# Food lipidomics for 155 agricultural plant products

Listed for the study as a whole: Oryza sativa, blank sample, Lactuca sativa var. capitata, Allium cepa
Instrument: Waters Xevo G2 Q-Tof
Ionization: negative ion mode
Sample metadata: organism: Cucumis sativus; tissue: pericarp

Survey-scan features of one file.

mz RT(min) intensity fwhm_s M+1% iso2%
692.4433 10.31 4.7e2 3 - -
485.2797 10.31 2.2e2 2 - -
137.0306 10.32 2.3e2 2 - -
160.8449 10.32 2.1e2 3 - -
756.4534 10.33 4.7e2 4 - -
136.0483 10.33 3.1e2 2 - -
694.4550 10.34 5.4e2 2 - -
937.5306 10.34 2.7e2 3 - -
734.4584 10.34 2.4e2 3 - -
144.8831 10.34 3.9e2 8 - -
320.7120 10.35 3.3e2 2 - -
732.4528 10.35 3.0e2 4 - -
134.0366 10.35 2.8e2 4 - -
318.7205 10.36 2.9e2 3 - -
754.4265 10.36 3.5e2 3 43 -
697.4920 10.36 3.2e2 2 - -
322.7166 10.36 4.3e2 1 - -
221.8447 10.36 2.1e2 2 - -
101.9343 10.37 2.5e2 2 - -
320.7201 10.37 4.8e2 6 - -
121.0409 10.37 2.4e2 1 - -
219.8458 10.37 2.1e2 2 - -
324.7174 10.37 2.0e2 3 - -
137.0115 10.38 2.7e2 2 - -
106.0428 10.38 2.9e2 2 - -
134.8953 10.38 2.7e2 1 - -
694.4600 10.39 4.5e2 8 - -
754.4388 10.39 2.3e2 2 - -
136.0507 10.39 2.3e2 2 - -
692.4336 10.39 2.1e2 3 - -
195.8135 10.40 2.9e2 5 - -
732.4410 10.40 4.0e2 4 - -
937.5308 10.41 1.9e2 2 - -
320.7157 10.41 3.3e2 1 - -
697.4860 10.42 5.1e2 1 - -
197.8118 10.42 3.6e2 3 - -
110.0361 10.42 2.5e2 2 - -
734.4673 10.43 5.0e2 5 - -
756.4471 10.43 4.9e2 3 - -
221.8424 10.43 2.5e2 2 - -
124.0531 10.43 1.9e2 4 - -
169.8728 10.43 1.9e2 1 - -
102.9285 10.43 1.9e2 1 - -
952.5367 10.43 3.4e2 3 - -
322.7173 10.44 4.6e2 3 - -
299.2013 10.45 5.9e2 3 - -
243.8956 10.45 2.6e2 2 - -
197.8079 10.45 4.8e2 2 - -
136.0543 10.45 2.2e2 2 - -
324.7119 10.46 3.5e2 2 - -
159.8960 10.46 2.0e2 3 - -
142.8811 10.46 2.5e2 3 - -
130.0421 10.46 2.0e2 2 - -
320.7108 10.46 3.7e2 2 - -
123.0553 10.47 4.3e2 1 - -
110.0401 10.47 2.0e2 1 - -
672.4711 10.48 5.4e2 1 - -
778.4282 10.48 2.6e2 1 - -
695.4665 10.49 7.2e2 13 38 -
144.8810 10.49 4.3e2 4 - -
127.0508 10.49 2.3e2 1 - -
111.0189 10.49 2.0e2 2 - -
754.4302 10.50 3.5e2 3 58 -
734.4759 10.50 3.0e2 2 - -
692.4363 10.50 2.5e2 1 - -
162.8939 10.50 2.4e2 2 - -
780.4462 10.50 2.1e2 3 - -
672.4802 10.51 6.3e2 2 - -
106.0419 10.51 2.7e2 2 - -
219.8512 10.51 2.5e2 2 - -
320.7218 10.52 3.8e2 3 - -
761.4626 10.52 3.1e2 2 - -
125.0394 10.52 2.1e2 4 - -
691.4304 10.52 6.8e2 4 - -
732.4487 10.52 3.6e2 3 - -
754.4432 10.52 3.4e2 3 - -
937.5372 10.52 2.0e2 3 - -
322.7166 10.53 3.8e2 5 - -
187.9407 10.53 3.0e2 4 - -
697.4863 10.53 4.4e2 3 - -
123.0568 10.53 2.6e2 2 - -
696.4826 10.54 5.6e2 4 - -
219.8445 10.55 6.0e2 1 - -
187.9461 10.55 2.6e2 2 - -
195.8099 10.55 2.6e2 2 - -
134.0333 10.55 2.4e2 4 - -
263.8841 10.55 1.9e2 2 - -
195.8128 10.55 4.6e2 2 - -
158.9752 10.56 7.2e2 1 - -
130.9938 10.56 2.0e2 2 - -
699.4919 10.57 4.2e2 1 - -
754.4265 10.57 4.0e2 3 - -
142.8835 10.57 3.0e2 6 - -
197.8082 10.57 4.7e2 6 - -
182.8415 10.57 2.6e2 2 - -
134.0392 10.58 3.3e2 3 - -
692.4362 10.58 2.4e2 2 - -
758.4668 10.58 2.2e2 3 - -
123.0527 10.58 2.9e2 2 - -
324.7143 10.58 2.0e2 4 - -
691.4446 10.59 6.6e2 5 - -
939.5458 10.59 2.0e2 2 - -
694.4607 10.60 5.2e2 2 - -
182.8381 10.60 2.9e2 2 - -
123.0235 10.60 3.6e2 2 - -
148.0539 10.61 3.3e2 1 - -
137.0351 10.62 2.9e2 1 - -
199.8069 10.62 2.5e2 6 - -
937.5241 10.62 2.3e2 3 - -
144.9178 10.62 2.0e2 1 - -
219.8487 10.62 3.7e2 2 - -
697.4787 10.62 2.9e2 2 - -
134.0363 10.62 2.6e2 2 - -
124.0498 10.62 2.2e2 2 - -
734.4511 10.62 2.7e2 2 - -
112.9874 10.62 2.2e2 2 - -
320.7150 10.63 5.1e2 1 - -
146.9656 10.63 4.6e2 1 - -
732.4500 10.63 3.0e2 1 - -
672.4771 10.64 5.2e2 2 52 -
142.8795 10.64 2.8e2 3 - -
106.0451 10.65 3.3e2 1 - -
755.4357 10.65 2.2e2 2 - -
485.2861 10.65 2.7e2 2 - -
691.4364 10.66 7.4e2 5 - -
696.4703 10.66 2.2e2 5 - -
187.9420 10.66 2.0e2 2 - -
197.8106 10.67 4.9e2 3 - -
123.0575 10.67 2.5e2 3 - -
299.2031 10.68 5.1e2 9 - -
791.4260 10.68 2.1e2 2 - -
694.4616 10.69 6.8e2 3 - -
255.8177 10.69 5.2e2 2 - -
756.4400 10.69 4.3e2 2 - -
219.8467 10.70 4.5e2 2 - -
320.7213 10.70 3.7e2 5 - -
199.8032 10.70 2.4e2 2 - -
195.8112 10.70 4.1e2 3 - -
318.7270 10.70 4.0e2 2 - -
670.4568 10.71 6.8e2 2 - -
732.4563 10.71 2.7e2 4 - -
734.4615 10.71 2.7e2 5 - -
756.4583 10.71 4.2e2 6 - -
754.4323 10.71 4.2e2 3 - -
138.0200 10.71 2.7e2 2 - -
197.8084 10.72 3.8e2 2 - -
110.0421 10.72 2.2e2 2 - -
119.9468 10.72 2.8e2 1 - -
673.4760 10.72 2.6e2 1 - -
169.8752 10.72 1.9e2 3 - -
106.0401 10.73 2.4e2 7 - -
146.9659 10.73 3.4e2 1 - -
123.0549 10.73 2.5e2 3 - -
195.8166 10.75 4.8e2 2 - -
672.4733 10.75 4.7e2 2 - -
299.2065 10.75 4.5e2 6 - -
322.7166 10.75 3.9e2 5 - -
670.4653 10.76 5.9e2 2 - -
324.7123 10.77 2.1e2 2 - -
691.4433 10.78 6.0e2 5 59 -
694.4556 10.78 4.4e2 4 - -
243.9620 10.78 3.7e2 2 - -
673.4766 10.78 2.0e2 2 - -
776.4115 10.79 3.0e2 1 - -
696.4726 10.79 2.4e2 7 - -
182.8393 10.79 2.2e2 3 - -
320.7242 10.79 3.4e2 2 - -
697.4802 10.79 2.4e2 6 - -
221.8424 10.79 2.4e2 2 - -
243.9007 10.79 2.0e2 3 - -
199.8072 10.80 3.3e2 3 - -
197.8114 10.80 4.3e2 5 - -
694.4646 10.80 3.8e2 2 - -
754.4323 10.80 3.1e2 2 - -
951.5238 10.80 2.4e2 3 - -
322.7154 10.82 4.8e2 2 - -
485.2848 10.82 2.8e2 2 - -
142.8825 10.82 3.5e2 6 - -
754.4443 10.82 3.0e2 2 - -
694.4560 10.82 2.9e2 1 - -
180.8630 10.82 2.2e2 3 - -
672.4758 10.84 4.6e2 3 - -
187.9393 10.84 3.9e2 1 - -
320.7187 10.85 3.5e2 4 - -
755.4456 10.85 3.2e2 2 - -
121.0422 10.85 2.0e2 3 - -
670.4523 10.85 5.1e2 2 - -
148.0517 10.85 2.5e2 3 - -
137.0092 10.86 2.7e2 2 - -
101.9339 10.87 4.6e2 2 - -
144.9273 10.87 2.0e2 3 - -
732.4500 10.87 2.7e2 3 - -
695.4791 10.87 7.5e2 2 - -
696.4646 10.87 3.8e2 1 - -
318.7204 10.87 2.4e2 2 - -
300.2082 10.87 2.1e2 2 - -
182.8386 10.88 2.4e2 1 - -
144.8836 10.88 4.1e2 8 - -
734.4644 10.88 2.3e2 3 34 -
219.8464 10.89 2.5e2 2 - -
